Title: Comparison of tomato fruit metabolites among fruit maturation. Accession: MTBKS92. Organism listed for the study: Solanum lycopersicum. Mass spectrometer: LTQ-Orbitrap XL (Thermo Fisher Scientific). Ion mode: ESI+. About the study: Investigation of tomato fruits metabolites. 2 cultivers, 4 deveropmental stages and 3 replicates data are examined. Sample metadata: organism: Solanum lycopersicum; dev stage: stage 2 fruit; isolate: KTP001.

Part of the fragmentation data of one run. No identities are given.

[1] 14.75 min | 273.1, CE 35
{"productMz": [201.1, 211.2, 227.2, 229.2, 231.2, 245.1, 255.0], "intensity": [2, 1, 2, 1, 1, 100, 13]}

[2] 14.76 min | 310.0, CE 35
{"productMz": [113.9, 129.9, 158.9, 174.9, 176.9, 188.1, 202.0, 203.8, 208.1, 209.0, 210.1, 211.0, 225.0, 236.2, 240.0, 244.0, 245.1, 245.9, 246.9, 249.3, 250.1, 264.1, 265.1, 266.0, 267.8, 281.9, 282.8, 288.0, 288.7, 291.1, 292.0, 293.0, 309.9], "intensity": [5, 4, 3, 1, 3, 2, 7, 9, 5, 3, 3, 2, 2, 2, 1, 18, 4, 38, 7, 1, 2, 2, 2, 3, 44, 100, 1, 5, 3, 2, 5, 10, 67]}

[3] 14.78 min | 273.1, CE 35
{"productMz": [201.1, 227.1, 229.4, 231.1, 245.2, 254.9], "intensity": [1, 2, 1, 1, 100, 10]}

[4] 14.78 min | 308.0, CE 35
{"productMz": [202.0, 244.0, 245.0, 262.2, 265.9, 280.0, 290.4, 291.0, 308.0], "intensity": [3, 10, 1, 1, 6, 17, 11, 100, 10]}

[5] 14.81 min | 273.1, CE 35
{"productMz": [201.1, 227.2, 229.1, 245.1, 255.0], "intensity": [1, 2, 1, 100, 9]}

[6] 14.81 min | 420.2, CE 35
{"productMz": [240.1, 258.1], "intensity": [1, 100]}

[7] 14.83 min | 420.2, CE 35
{"productMz": [240.2, 258.1], "intensity": [1, 100]}

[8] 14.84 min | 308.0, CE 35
{"productMz": [201.9, 208.0, 209.1, 244.0, 245.0, 262.0, 265.9, 279.9, 290.1, 291.0, 307.9], "intensity": [4, 1, 2, 16, 3, 1, 13, 28, 6, 100, 20]}

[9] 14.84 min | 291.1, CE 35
{"productMz": [130.0, 131.0, 189.0, 230.1, 245.3, 246.1, 247.0, 248.0, 274.0, 274.8], "intensity": [2, 2, 3, 2, 2, 14, 1, 6, 100, 2]}

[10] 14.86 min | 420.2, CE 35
{"productMz": [240.1, 258.1], "intensity": [1, 100]}

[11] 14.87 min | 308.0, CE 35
{"productMz": [175.0, 178.8, 202.0, 208.0, 209.1, 244.0, 245.1, 262.0, 263.0, 265.9, 272.2, 279.9, 290.9, 307.9], "intensity": [2, 1, 9, 2, 2, 30, 3, 1, 1, 21, 1, 48, 100, 40]}

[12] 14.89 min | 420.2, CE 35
{"productMz": [240.1, 258.1, 402.1], "intensity": [1, 100, 1]}
